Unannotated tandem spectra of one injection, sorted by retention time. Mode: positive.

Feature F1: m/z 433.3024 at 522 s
164.9853|87,179.0003|174,180.9809|121,194.9955|218,197.0108|268,198.9901|113,213.0065|269,214.9857|130,229.0007|270,433.2982|1000.

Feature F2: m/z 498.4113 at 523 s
121.0128|91,137.0082|105,153.0030|121,155.0196|74,171.0141|198,223.1177|95,391.3099|73,475.4001|1000,476.4015|371,477.4030|127.

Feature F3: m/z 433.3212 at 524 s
164.9845|375,179.0006|631,180.9804|439,194.9959|786,197.0109|1000,198.9910|551,213.0060|895,214.9867|582,229.0016|856,267.0893|363.

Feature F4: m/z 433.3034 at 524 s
179.0017|188,180.9804|105,194.9949|272,197.0117|309,198.9908|219,210.9907|139,213.0074|324,214.9860|165,229.0012|288,433.2987|1000.

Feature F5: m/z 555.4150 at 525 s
117.0894|496,133.0851|573,152.9995|657,171.0133|1000,211.0312|420,215.1459|458,225.0436|573,293.1366|420,407.3093|619,553.4304|481.

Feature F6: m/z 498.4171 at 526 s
121.0128|136,137.0084|199,153.0033|231,155.0193|137,171.0139|374,239.1132|106,391.3047|101,475.3995|1000,476.4048|342,477.4003|141.

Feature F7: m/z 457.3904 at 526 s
121.0135|526,137.0086|590,153.0022|604,154.0052|116,155.0200|353,171.0129|1000,172.0131|185,223.1174|273,239.1082|178,391.3051|257.

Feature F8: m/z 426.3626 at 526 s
133.0499|111,149.0442|651,150.0479|48,167.0544|1000,168.0566|134,169.0512|54,403.3445|147,404.3478|72,405.3228|77,426.3642|126.

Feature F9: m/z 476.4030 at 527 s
121.0131|316,137.0071|432,153.0027|602,155.0187|270,171.0125|747,223.1175|210,239.1115|308,391.3091|228,433.2982|188,476.4032|1000.

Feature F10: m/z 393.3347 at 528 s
85.0999|191,109.0269|159,127.0385|216,137.1311|89,155.0025|97,173.0121|94,183.0997|150,253.1815|92,337.2765|115,393.3381|1000.

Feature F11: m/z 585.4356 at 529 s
117.0892|54,171.0133|92,175.1293|76,233.1730|124,291.2194|50,558.0240|175,565.4357|74,570.4335|58,583.4538|128,585.4329|1000.

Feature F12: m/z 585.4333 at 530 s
117.0911|73,133.0852|33,146.1118|36,175.1328|53,243.9418|39,287.9447|36,558.0125|74,565.4388|85,583.4352|44,585.4327|1000.

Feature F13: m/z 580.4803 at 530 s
89.0605|264,171.0139|199,215.1493|244,233.1731|232,255.9962|187,472.4109|199,509.3087|219,565.4487|389,577.4112|241,580.4783|1000.

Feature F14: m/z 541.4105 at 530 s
153.0037|45,171.0128|71,282.2840|45,407.3052|63,523.4109|102,524.4109|72,525.3849|47,525.4122|48,539.4110|56,541.4109|1000.

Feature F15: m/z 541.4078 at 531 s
153.0055|28,171.0243|33,225.0470|25,407.2966|55,523.4062|66,524.4023|33,525.4157|33,538.5431|37,539.4027|59,541.4083|1000.

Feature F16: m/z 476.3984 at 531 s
121.0137|342,137.0084|745,153.0031|524,155.0184|356,171.0139|1000,172.0135|200,223.1180|333,239.1139|232,391.3056|206,476.4007|673.

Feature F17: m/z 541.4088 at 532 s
117.0872|33,153.0028|25,155.0202|35,171.0153|33,225.0443|24,523.4083|46,525.3779|27,539.4111|46,539.4421|46,541.4078|1000.

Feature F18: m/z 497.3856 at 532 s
121.0131|223,137.0079|311,153.0037|190,155.0184|206,171.0137|360,223.1166|163,475.3996|1000,476.4016|361,494.5635|202,497.3828|154.

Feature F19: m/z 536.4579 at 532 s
178.9978|309,194.9924|352,214.9872|221,229.0040|333,230.0015|251,282.2795|1000,299.3086|230,491.4229|212,492.4360|276,536.4644|476.

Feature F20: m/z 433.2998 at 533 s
164.9861|68,179.0018|100,194.9957|135,197.0105|164,198.9902|122,213.0063|177,214.9868|90,229.0025|170,281.1049|78,433.2979|1000.

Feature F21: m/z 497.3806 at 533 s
121.0137|242,137.0079|296,153.0032|252,155.0184|163,171.0139|412,223.1176|126,475.3989|1000,476.4023|385,494.5674|219,497.3812|316.

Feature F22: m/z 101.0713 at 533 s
100.0758|174,100.9367|72,101.0712|1000,101.1090|40.

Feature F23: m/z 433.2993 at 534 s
179.0008|117,180.9798|80,194.9969|163,197.0112|213,198.9910|107,210.9900|95,213.0063|201,214.9851|102,229.0015|164,433.2983|1000.

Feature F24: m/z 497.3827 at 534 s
121.0125|126,137.0079|173,153.0031|179,171.0130|214,223.1165|108,475.4000|1000,476.4022|325,494.5671|206,495.5695|101,497.3819|354.

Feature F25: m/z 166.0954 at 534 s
83.0610|69,84.0428|45,124.0365|23,124.0873|756,125.0782|98,148.0813|45,166.0982|1000.

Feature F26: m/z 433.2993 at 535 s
179.0009|115,180.9805|71,194.9962|122,197.0112|153,198.9906|108,213.0070|169,214.9852|66,229.0014|143,281.1045|77,433.2983|1000.

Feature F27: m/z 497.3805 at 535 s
121.0132|140,137.0082|172,153.0029|153,171.0136|292,223.1175|145,475.4005|1000,476.4015|341,494.5646|200,495.5691|145,497.3827|265.

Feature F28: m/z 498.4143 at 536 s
121.0134|105,137.0074|141,153.0032|116,171.0134|203,223.1176|79,239.1119|83,475.3997|1000,476.4033|400,477.4029|153,495.5706|103.

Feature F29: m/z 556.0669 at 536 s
117.0909|1000,137.0076|397,155.0195|360,171.0136|545,175.1321|673,186.1266|333,211.0231|313,225.0435|303,539.4242|300,553.4366|226.

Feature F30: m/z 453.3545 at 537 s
83.0856|58,121.0131|76,137.0070|223,138.9900|51,153.0039|134,155.0190|112,171.0149|347,187.0338|74,223.1179|58,453.3531|1000.

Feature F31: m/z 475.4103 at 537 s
121.0136|351,137.0080|571,153.0032|793,155.0188|376,171.0143|1000,172.0123|144,223.1160|218,239.1133|228,391.3054|165,407.2961|149.

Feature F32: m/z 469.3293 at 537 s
137.0083|505,153.0024|383,155.0191|340,171.0143|760,203.0320|603,239.1152|671,407.3023|329,466.5345|792,467.5351|331,469.3328|1000.

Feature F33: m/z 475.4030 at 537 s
121.0137|171,137.0081|293,153.0022|231,155.0180|263,171.0133|532,223.1186|112,239.1118|131,472.3742|86,473.3685|76,475.3991|1000.

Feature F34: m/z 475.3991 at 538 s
121.0130|161,137.0079|233,153.0025|186,155.0193|124,171.0132|323,223.1186|82,239.1131|114,407.3016|53,473.3777|58,475.3994|1000.

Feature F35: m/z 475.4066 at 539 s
121.0126|220,137.0077|252,153.0028|250,155.0175|131,171.0134|402,172.0154|74,223.1189|68,239.1135|109,407.2990|51,475.3999|1000.

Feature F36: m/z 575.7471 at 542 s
81.0285|233,101.0946|221,117.0908|1000,175.1335|251,233.1740|263,240.9885|209,327.0940|203,371.2443|218,509.2906|239,573.3965|260.

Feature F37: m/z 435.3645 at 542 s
98.9841|1000,125.1355|56,178.9977|70,194.9967|42,196.9904|72,197.0076|82,198.9897|88,267.1797|43,357.3434|62,433.3003|163.

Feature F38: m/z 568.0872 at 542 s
117.0907|635,146.1093|302,171.0155|219,175.1332|1000,233.1718|282,282.2803|492,283.2851|266,311.3111|206,565.2908|216,565.5632|332.

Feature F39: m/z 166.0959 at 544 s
83.0612|47,121.0732|47,121.1024|32,124.0400|33,124.0866|979,125.0862|63,138.0931|32,148.0867|33,150.0676|38,166.0965|1000.

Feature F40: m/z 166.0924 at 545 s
83.0618|42,84.0432|113,124.0871|1000,125.0704|43,126.0671|36,148.0979|31.

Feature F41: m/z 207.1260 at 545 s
83.0573|74,105.8701|64,148.0875|259,149.0862|86,150.0665|99,151.0929|105,165.1132|869,166.0973|390,190.1037|68,207.1262|1000.

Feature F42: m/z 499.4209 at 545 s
121.0131|396,137.0082|432,153.0025|378,155.0183|266,171.0137|789,223.1193|204,391.3046|122,475.4002|1000,476.3998|390,477.4031|174.

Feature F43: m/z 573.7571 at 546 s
81.0307|208,117.0907|1000,175.1344|715,186.1222|383,213.0008|234,215.1416|323,240.9820|234,291.2175|258,533.3870|211,571.4103|520.

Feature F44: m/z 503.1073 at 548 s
137.0084|207,139.0043|169,171.0144|194,172.0161|254,173.0126|207,241.1096|106,461.3336|106,477.3996|1000,478.4039|309,501.3076|102.

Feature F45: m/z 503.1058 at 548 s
139.0033|153,153.0052|113,154.0022|143,171.0129|235,173.0117|219,241.1132|109,476.4068|258,477.3582|123,477.3998|1000,478.3997|304.

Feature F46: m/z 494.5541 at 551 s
121.0132|395,137.0089|542,153.0033|709,155.0202|396,171.0144|1000,205.1080|86,223.1176|111,391.3113|81,453.3333|198,475.4007|721.

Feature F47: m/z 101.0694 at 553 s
100.0510|49,100.0750|100,101.0704|1000.

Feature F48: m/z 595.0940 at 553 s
117.0911|922,175.1320|670,186.1231|385,215.1443|563,223.0667|330,233.1742|426,299.0605|419,310.3104|471,433.2992|1000,434.2996|222.

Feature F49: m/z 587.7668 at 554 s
115.0772|140,117.0903|933,146.1123|608,175.1314|1000,225.9304|138,233.1755|213,584.4436|270,585.4340|231,585.4879|187,586.0461|314.

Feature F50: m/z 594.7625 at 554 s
81.0310|293,115.0751|197,117.0903|1000,175.1331|682,186.1255|479,215.1458|306,233.1733|535,244.1632|216,310.3111|234,433.3000|749.

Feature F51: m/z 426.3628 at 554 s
133.0490|170,149.0446|606,150.0468|49,167.0560|1000,168.0555|101,173.1376|58,193.1164|57,403.3383|295,404.3499|103,405.3267|136.

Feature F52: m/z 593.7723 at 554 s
81.0313|350,108.0844|270,117.0900|903,175.1334|1000,186.1242|600,215.1452|370,233.1737|993,255.1563|293,433.2949|530,591.4258|293.

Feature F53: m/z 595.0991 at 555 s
81.0691|234,117.0923|952,175.1300|700,233.1776|521,299.0619|396,302.2075|272,310.3125|624,433.2975|1000,434.2981|331,593.5983|379.

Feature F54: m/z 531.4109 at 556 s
101.0710|1000,179.0064|245,197.0106|367,210.9895|261,213.0036|291,214.9865|377,216.9892|248,229.0018|404,431.3531|318,529.4023|295.

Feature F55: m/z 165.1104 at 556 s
83.0615|67,84.0457|65,124.0858|1000,125.0730|89,125.0916|52,148.0876|56,165.1093|363.

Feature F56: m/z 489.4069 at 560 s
171.0071|179,187.0375|405,260.8643|140,405.1996|133,408.2936|133,431.3486|412,453.3482|243,486.3876|176,487.3216|282,487.3638|1000.

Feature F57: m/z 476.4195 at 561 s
121.0124|344,137.0088|327,138.0091|126,153.0032|338,155.0216|178,167.0693|315,171.0131|526,223.1196|161,431.3521|1000,432.3549|325.

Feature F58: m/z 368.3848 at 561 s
81.0343|52,91.0577|55,124.0901|57,132.0960|47,183.1861|47,266.2036|60,350.2834|48,355.0707|76,366.2798|63,368.3875|1000.

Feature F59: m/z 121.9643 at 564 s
121.0158|112,121.9639|1000,122.0685|106,122.0961|351.

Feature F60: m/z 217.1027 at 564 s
77.0049|968,119.0303|774,135.0755|1000,171.0853|839,178.0963|742,188.1165|645,199.1216|613,202.1236|581.

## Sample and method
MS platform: maXis
Study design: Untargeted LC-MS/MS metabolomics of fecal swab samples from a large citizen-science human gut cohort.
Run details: run type: blank
Data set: AmericanGut3K dataset
